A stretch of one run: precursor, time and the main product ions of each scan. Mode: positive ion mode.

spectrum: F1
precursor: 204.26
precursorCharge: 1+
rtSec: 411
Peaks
187.12:100 | 173.19:67 | 185.22:42 | 162.16:27 | 186.28:24 | 189.16:19
188.21:19 | 193.66:14 | 161.28:14 | 175.14:13 | 120.39:13 | 190.28:11
115.51:11 | 177.22:9

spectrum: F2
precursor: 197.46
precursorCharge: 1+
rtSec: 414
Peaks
169.37:100 | 179.17:46 | 178.22:43 | 181.34:21 | 155.23:19 | 180.32:18
161.37:18 | 141.39:16 | 157.22:12 | 176.08:12 | 163.25:11 | 179.93:9
195.01:9 | 159.23:8

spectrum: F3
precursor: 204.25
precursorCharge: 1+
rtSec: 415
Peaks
187.13:100 | 173.15:18 | 180.11:14 | 185.22:10 | 188.16:10 | 162.09:8
204.11:7 | 164.05:7 | 173.90:6 | 186.12:5 | 168.38:5 | 200.39:4
190.18:4 | 130.31:4

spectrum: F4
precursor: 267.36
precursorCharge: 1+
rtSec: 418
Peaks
226.01:100 | 244.03:83 | 249.11:60 | 250.99:47 | 250.19:28 | 136.50:24
245.01:24 | 251.31:23 | 222.13:21 | 248.41:20 | 228.01:16 | 219.13:15
249.46:15 | 251.86:15

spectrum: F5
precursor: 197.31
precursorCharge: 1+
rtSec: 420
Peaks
178.30:100 | 169.34:97 | 180.22:41 | 179.28:35 | 155.31:25 | 157.19:18
184.20:15 | 156.22:15 | 166.29:15 | 165.26:15 | 154.42:15 | 159.10:12
189.63:10 | 170.32:10

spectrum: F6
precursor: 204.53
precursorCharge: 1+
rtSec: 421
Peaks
187.09:100 | 173.13:29 | 185.14:27 | 186.16:25 | 162.02:14 | 189.17:13
187.46:13 | 180.11:12 | 127.38:10 | 167.37:9 | 158.28:6 | 192.76:6
181.14:6 | 188.06:5

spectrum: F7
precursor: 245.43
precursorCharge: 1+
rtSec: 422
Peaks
217.22:100 | 226.07:67 | 120.45:52 | 227.17:30 | 181.30:23 | 228.99:15
228.05:11 | 154.40:11 | 185.36:10 | 198.11:10 | 199.17:10 | 226.27:10
218.18:8 | 202.10:8

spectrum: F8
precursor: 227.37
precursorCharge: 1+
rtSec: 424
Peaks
209.21:100 | 210.20:12 | 209.51:11 | 208.26:7 | 211.19:7 | 181.26:7
187.09:7 | 198.28:3 | 185.18:3 | 195.15:2 | 196.15:2 | 142.26:1
210.39:1 | 151.48:1

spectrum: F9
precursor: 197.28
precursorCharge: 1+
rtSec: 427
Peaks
169.40:100 | 179.33:63 | 158.26:29 | 178.25:29 | 155.22:21 | 168.29:18
141.41:16 | 180.34:16 | 163.20:13 | 124.59:12 | 151.44:12 | 159.25:10
161.35:9 | 182.04:9

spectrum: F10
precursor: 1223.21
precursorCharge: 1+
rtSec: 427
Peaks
1222.93:100 | 1040.12:40 | 1223.17:22 | 878.03:11 | 858.03:2 | 898.93:2
716.00:2

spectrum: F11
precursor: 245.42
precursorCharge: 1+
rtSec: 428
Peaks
217.24:100 | 120.51:54 | 227.14:46 | 181.29:34 | 226.05:32 | 229.07:19
221.08:15 | 218.17:14 | 203.26:14 | 216.20:12 | 228.16:11 | 199.39:10
189.27:7 | 204.07:7

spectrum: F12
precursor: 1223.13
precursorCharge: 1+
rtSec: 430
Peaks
1222.98:100 | 1040.12:37 | 1223.22:19 | 878.07:9 | 715.95:3 | 858.02:2

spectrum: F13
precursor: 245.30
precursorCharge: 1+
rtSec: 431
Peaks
217.25:100 | 226.15:39 | 120.62:39 | 181.33:30 | 227.16:21 | 218.18:16
200.11:13 | 229.22:12 | 228.12:12 | 189.14:11 | 216.07:10 | 203.11:10
212.14:9 | 217.55:8

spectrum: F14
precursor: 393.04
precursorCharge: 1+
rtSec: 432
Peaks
359.18:100 | 204.22:45 | 377.18:24 | 190.26:19 | 333.16:18 | 360.15:17
375.10:15 | 374.16:12 | 149.33:10 | 365.26:10 | 378.19:8 | 376.19:8
279.20:7 | 358.15:6

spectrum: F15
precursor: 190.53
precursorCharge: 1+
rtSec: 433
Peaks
173.17:100 | 172.25:14 | 171.21:13 | 173.51:10 | 161.30:6 | 170.01:5
179.60:5 | 143.46:5 | 180.26:4 | 150.24:4 | 174.29:4 | 149.26:4
145.28:4 | 159.20:3

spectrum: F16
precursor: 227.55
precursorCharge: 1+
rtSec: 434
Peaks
209.23:100 | 187.14:16 | 210.22:14 | 208.28:6 | 181.29:5 | 211.24:4
195.18:2 | 200.18:2 | 183.27:2 | 163.51:2 | 209.66:2 | 186.12:2
198.22:2 | 201.76:1

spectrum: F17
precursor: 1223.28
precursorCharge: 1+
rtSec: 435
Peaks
1222.95:100 | 1040.06:44 | 1223.28:18 | 878.05:16 | 716.00:4 | 879.05:3
1041.02:3

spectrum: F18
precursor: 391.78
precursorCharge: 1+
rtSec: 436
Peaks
359.20:100 | 333.14:19 | 204.18:17 | 283.19:14 | 360.21:14 | 377.23:12
190.22:10 | 373.11:9 | 375.22:8 | 149.29:7 | 279.17:6 | 376.01:6
362.05:5 | 167.25:5

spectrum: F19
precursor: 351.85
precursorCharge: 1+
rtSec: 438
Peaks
329.32:100 | 314.64:46 | 305.69:39 | 341.66:33 | 306.15:21 | 342.17:20
330.35:19 | 329.58:18 | 284.18:18 | 315.17:16 | 311.11:12 | 332.11:9
335.14:8 | 334.04:8

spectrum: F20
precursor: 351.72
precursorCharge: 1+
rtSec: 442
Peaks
329.29:100 | 305.67:42 | 314.66:42 | 341.74:24 | 342.15:21 | 330.33:20
315.19:13 | 306.19:11 | 332.10:11 | 311.08:9 | 329.60:8 | 293.16:7
333.08:7 | 335.04:7

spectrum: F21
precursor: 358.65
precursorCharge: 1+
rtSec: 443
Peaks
322.13:100 | 292.15:80 | 313.65:49 | 283.16:43 | 322.63:32 | 207.23:20
314.15:17 | 327.61:17 | 308.14:14 | 321.12:14 | 292.68:14 | 340.10:13
331.05:12 | 323.10:10

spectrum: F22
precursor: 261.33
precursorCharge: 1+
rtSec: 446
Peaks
233.20:100 | 136.40:66 | 242.10:52 | 243.20:38 | 245.22:30 | 244.05:25
216.18:20 | 232.09:17 | 255.63:14 | 202.15:13 | 220.33:12 | 201.20:12
136.66:11 | 234.08:11

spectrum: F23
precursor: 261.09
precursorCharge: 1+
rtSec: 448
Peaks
233.16:100 | 136.39:52 | 243.16:48 | 242.15:33 | 219.17:29 | 244.11:28
216.24:27 | 245.10:19 | 155.30:15 | 250.76:11 | 204.19:10 | 203.10:9
214.20:9 | 234.20:8

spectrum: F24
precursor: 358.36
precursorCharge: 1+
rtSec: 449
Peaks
322.15:100 | 292.14:74 | 283.18:47 | 321.70:44 | 322.63:41 | 313.65:36
313.09:33 | 314.13:23 | 292.71:19 | 293.15:19 | 308.09:16 | 327.58:12
207.25:12 | 321.14:12

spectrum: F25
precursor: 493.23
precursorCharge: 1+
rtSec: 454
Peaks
475.29:100 | 457.26:88 | 476.27:32 | 458.29:26 | 314.19:15 | 477.23:7
296.22:6 | 292.20:5 | 315.24:5 | 445.51:4 | 297.15:4 | 242.22:4
412.03:4 | 457.67:4

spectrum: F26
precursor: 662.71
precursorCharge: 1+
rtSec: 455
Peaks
644.36:100 | 626.39:61 | 645.31:32 | 627.37:30 | 314.24:23 | 461.32:17
643.42:12 | 501.27:11 | 296.20:7 | 644.58:7 | 443.33:6 | 519.33:5
628.39:5 | 646.37:5

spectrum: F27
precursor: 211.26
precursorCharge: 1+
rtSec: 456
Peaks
183.35:100 | 125.47:68 | 153.33:66 | 192.18:55 | 191.15:49 | 173.16:43
194.17:35 | 181.31:33 | 193.27:29 | 171.16:28 | 167.36:25 | 183.71:24
179.32:18 | 173.89:17

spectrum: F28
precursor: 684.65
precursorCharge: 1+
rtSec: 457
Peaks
641.39:100 | 642.30:36 | 641.66:13 | 485.28:8 | 643.37:8 | 569.31:5
611.28:4 | 623.40:3 | 642.55:3 | 486.27:2 | 413.25:2 | 570.33:1
643.56:1 | 665.32:1

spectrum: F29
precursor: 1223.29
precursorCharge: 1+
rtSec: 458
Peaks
1222.97:100 | 1040.12:35 | 1223.23:13 | 878.02:12 | 1041.06:2

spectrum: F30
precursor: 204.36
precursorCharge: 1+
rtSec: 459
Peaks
187.13:100 | 162.05:25 | 185.25:23 | 180.06:16 | 186.19:16 | 189.16:15
173.23:15 | 188.18:12 | 162.51:10 | 173.59:10 | 161.29:10 | 141.38:9
147.48:8 | 204.08:8

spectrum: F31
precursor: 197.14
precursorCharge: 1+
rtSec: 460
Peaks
159.24:100 | 156.32:97 | 169.22:96 | 178.09:89 | 180.29:83 | 179.23:79
188.13:78 | 157.18:65 | 190.63:61 | 177.24:52 | 185.19:48 | 141.42:47
135.26:45 | 182.13:42

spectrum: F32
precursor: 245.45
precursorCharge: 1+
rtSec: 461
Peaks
217.21:100 | 120.50:40 | 226.10:29 | 227.16:25 | 181.25:19 | 212.23:16
200.15:10 | 228.20:10 | 217.45:9 | 222.13:8 | 203.14:8 | 210.26:8
201.17:7 | 202.41:7

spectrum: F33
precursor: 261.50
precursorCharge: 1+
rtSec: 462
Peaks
233.29:100 | 243.13:56 | 136.39:49 | 241.98:42 | 244.14:38 | 219.15:33
222.08:29 | 245.15:27 | 234.28:15 | 201.12:12 | 249.51:12 | 250.01:11
217.32:10 | 216.34:9

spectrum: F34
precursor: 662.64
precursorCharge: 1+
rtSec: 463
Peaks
644.39:100 | 626.36:56 | 645.33:29 | 627.35:23 | 314.21:17 | 461.31:15
501.33:10 | 643.39:8 | 318.21:5 | 646.32:5 | 519.33:5 | 628.32:5
601.43:4 | 644.65:4

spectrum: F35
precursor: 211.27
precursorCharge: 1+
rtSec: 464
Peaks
183.21:100 | 192.23:79 | 193.30:40 | 153.30:38 | 154.10:31 | 125.42:31
173.17:26 | 194.38:24 | 182.19:21 | 169.29:20 | 155.47:20 | 185.38:19
178.30:18 | 138.45:17

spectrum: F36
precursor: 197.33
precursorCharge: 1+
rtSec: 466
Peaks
169.41:100 | 178.23:77 | 179.31:58 | 180.25:39 | 174.24:33 | 155.31:30
154.32:26 | 188.27:18 | 153.32:16 | 159.15:15 | 173.13:15 | 141.45:15
180.59:13 | 170.35:13

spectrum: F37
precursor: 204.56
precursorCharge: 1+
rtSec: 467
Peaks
187.18:100 | 185.22:52 | 186.26:44 | 173.20:42 | 162.18:39 | 180.12:38
187.41:30 | 189.22:28 | 182.76:24 | 188.12:16 | 163.24:14 | 190.26:13
160.26:12 | 159.28:11

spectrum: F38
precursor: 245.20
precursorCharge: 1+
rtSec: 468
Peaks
217.26:100 | 226.13:49 | 227.15:42 | 120.49:34 | 181.19:29 | 229.21:20
228.09:17 | 224.07:16 | 200.34:15 | 189.23:12 | 203.25:11 | 198.18:11
226.43:9 | 229.43:9

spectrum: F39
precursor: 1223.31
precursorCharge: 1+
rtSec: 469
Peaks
1222.95:100 | 1040.11:35 | 1223.19:25 | 878.06:11 | 1041.12:3 | 1040.38:2
716.05:2

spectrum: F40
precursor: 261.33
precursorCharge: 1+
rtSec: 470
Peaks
233.23:100 | 244.07:59 | 243.15:56 | 136.33:48 | 245.13:44 | 242.09:31
234.22:22 | 219.16:20 | 136.70:20 | 245.99:17 | 172.37:12 | 204.19:11
207.13:11 | 231.64:10

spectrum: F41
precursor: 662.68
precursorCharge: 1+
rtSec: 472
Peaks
644.38:100 | 626.37:56 | 627.33:27 | 645.33:26 | 314.24:19 | 461.30:15
501.30:11 | 644.68:8 | 643.43:7 | 296.24:6 | 318.27:6 | 628.32:6
601.41:4 | 646.35:4

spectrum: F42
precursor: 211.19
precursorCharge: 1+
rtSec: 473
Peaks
183.36:100 | 153.50:79 | 125.55:56 | 194.28:48 | 192.18:44 | 182.37:22
191.10:21 | 171.04:21 | 184.25:20 | 138.60:20 | 186.14:20 | 173.21:20
181.23:19 | 155.39:19

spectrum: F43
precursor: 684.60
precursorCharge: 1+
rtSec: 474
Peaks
641.37:100 | 642.27:34 | 641.65:10 | 485.27:8 | 643.29:7 | 569.31:3
642.57:3 | 611.30:3 | 486.25:2 | 623.33:2 | 612.28:2 | 413.24:2
570.31:1 | 639.39:1

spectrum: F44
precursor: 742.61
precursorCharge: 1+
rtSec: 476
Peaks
503.04:100 | 299.10:86 | 429.07:82 | 300.12:41 | 684.32:38 | 359.00:33
283.17:32 | 504.02:24 | 430.11:23 | 355.10:16 | 414.97:14 | 550.01:14
685.33:13 | 503.30:11

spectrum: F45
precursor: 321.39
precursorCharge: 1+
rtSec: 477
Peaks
303.13:100 | 259.17:92 | 291.20:84 | 299.09:80 | 308.50:62 | 302.15:50
299.93:43 | 297.12:38 | 304.01:38 | 292.14:36 | 276.93:34 | 260.08:33
261.09:31 | 282.03:31

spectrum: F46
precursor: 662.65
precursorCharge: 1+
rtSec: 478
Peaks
644.36:100 | 626.39:63 | 645.34:27 | 627.35:25 | 314.27:16 | 461.29:15
501.30:11 | 643.41:11 | 296.24:7 | 443.30:6 | 644.66:6 | 628.33:6
646.35:5 | 519.28:5

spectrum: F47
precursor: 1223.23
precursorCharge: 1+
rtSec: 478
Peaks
1222.98:100 | 1040.11:29 | 1223.27:9 | 878.10:8 | 1041.05:3 | 716.07:2
879.03:2

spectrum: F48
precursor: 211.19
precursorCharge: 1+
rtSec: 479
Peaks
183.28:100 | 173.15:99 | 125.45:78 | 193.35:64 | 153.43:61 | 192.21:55
194.27:39 | 183.79:37 | 175.13:32 | 188.38:31 | 138.41:30 | 181.28:27
191.30:25 | 167.27:24

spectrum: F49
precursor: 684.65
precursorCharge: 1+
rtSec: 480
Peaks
641.35:100 | 642.29:38 | 641.62:14 | 485.27:8 | 643.27:8 | 569.34:5
611.32:3 | 486.25:3 | 642.58:3 | 413.20:2 | 623.33:2 | 612.29:1
665.39:1 | 570.23:1

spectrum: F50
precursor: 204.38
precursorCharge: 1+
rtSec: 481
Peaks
187.15:100 | 173.07:39 | 186.40:15 | 185.25:13 | 180.15:11 | 162.23:11
175.29:8 | 189.18:6 | 118.76:6 | 173.43:5 | 163.26:5 | 193.50:5
188.01:4 | 151.68:4

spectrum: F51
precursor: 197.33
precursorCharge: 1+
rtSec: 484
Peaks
179.32:100 | 169.38:88 | 178.21:64 | 180.12:57 | 141.29:32 | 155.18:31
123.50:26 | 181.25:24 | 153.38:24 | 158.31:20 | 178.76:20 | 190.97:19
175.13:19 | 168.53:17

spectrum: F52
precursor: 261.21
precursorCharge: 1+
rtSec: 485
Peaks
243.10:100 | 233.15:74 | 136.41:70 | 245.12:56 | 232.26:39 | 244.13:39
242.09:35 | 215.17:23 | 155.39:20 | 217.24:16 | 217.98:16 | 219.22:15
233.76:13 | 231.12:13

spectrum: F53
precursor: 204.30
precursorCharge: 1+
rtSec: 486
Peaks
187.11:100 | 173.16:49 | 162.23:24 | 189.13:19 | 180.22:15 | 186.18:11
185.18:11 | 185.41:9 | 133.37:9 | 147.50:8 | 172.20:8 | 171.28:7
188.20:7 | 174.24:7

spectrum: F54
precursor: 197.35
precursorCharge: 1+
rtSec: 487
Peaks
178.15:100 | 169.38:90 | 179.28:42 | 155.26:30 | 141.54:27 | 181.26:27
180.28:26 | 170.34:24 | 156.27:19 | 140.01:18 | 171.26:14 | 154.26:14
124.63:14 | 189.44:12

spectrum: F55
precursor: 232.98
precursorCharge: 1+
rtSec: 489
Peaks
214.19:100 | 216.13:93 | 215.20:56 | 206.17:35 | 189.20:34 | 203.25:26
217.03:25 | 191.21:19 | 183.23:17 | 218.25:17 | 181.28:15 | 188.37:15
204.13:14 | 186.09:14

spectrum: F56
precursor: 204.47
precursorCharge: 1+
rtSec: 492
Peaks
187.12:100 | 173.20:56 | 186.22:27 | 185.15:27 | 180.19:18 | 162.28:15
159.24:12 | 127.42:12 | 188.22:12 | 200.26:10 | 177.23:10 | 167.38:10
189.18:7 | 175.05:6

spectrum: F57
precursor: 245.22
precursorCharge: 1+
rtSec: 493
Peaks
217.17:100 | 120.43:42 | 226.12:40 | 227.10:37 | 181.29:23 | 229.16:16
228.13:16 | 217.52:13 | 212.22:12 | 130.44:11 | 199.20:11 | 202.15:11
216.10:10 | 205.01:8

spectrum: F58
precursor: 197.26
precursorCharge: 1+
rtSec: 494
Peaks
169.31:100 | 179.22:61 | 178.22:57 | 181.27:36 | 157.28:33 | 156.35:25
183.13:23 | 173.28:21 | 197.23:21 | 158.18:20 | 138.47:18 | 186.73:18
169.63:17 | 151.46:15

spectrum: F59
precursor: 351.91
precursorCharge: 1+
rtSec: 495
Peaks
329.33:100 | 314.62:33 | 305.61:30 | 341.69:23 | 330.34:21 | 306.15:21
329.65:18 | 342.13:17 | 333.16:11 | 293.18:9 | 311.07:8 | 334.10:7
284.19:7 | 332.20:7

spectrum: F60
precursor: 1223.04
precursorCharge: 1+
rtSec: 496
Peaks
1222.94:100 | 1040.17:34 | 1223.21:27 | 878.10:12 | 1041.13:8 | 716.04:3
879.07:2

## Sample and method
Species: Actinobacteria
Acquired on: amaZon ETD
Preparation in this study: 1 L cultures in IPS-2 medium extracted with EtOAc or BuOH; 100 ug analysed by LC-MS/MS on amaZon ETD ion trap.
Sample: method: amaZon ETD ion trap; extract: ethyl acetate; strain: CNQ027; medium: IPS-2
Data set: actinomycete CNQ796, CNQ027, CNP993, CNP994, CNT335, CNX449, CNX657 extracts
Tags: actinobacteria
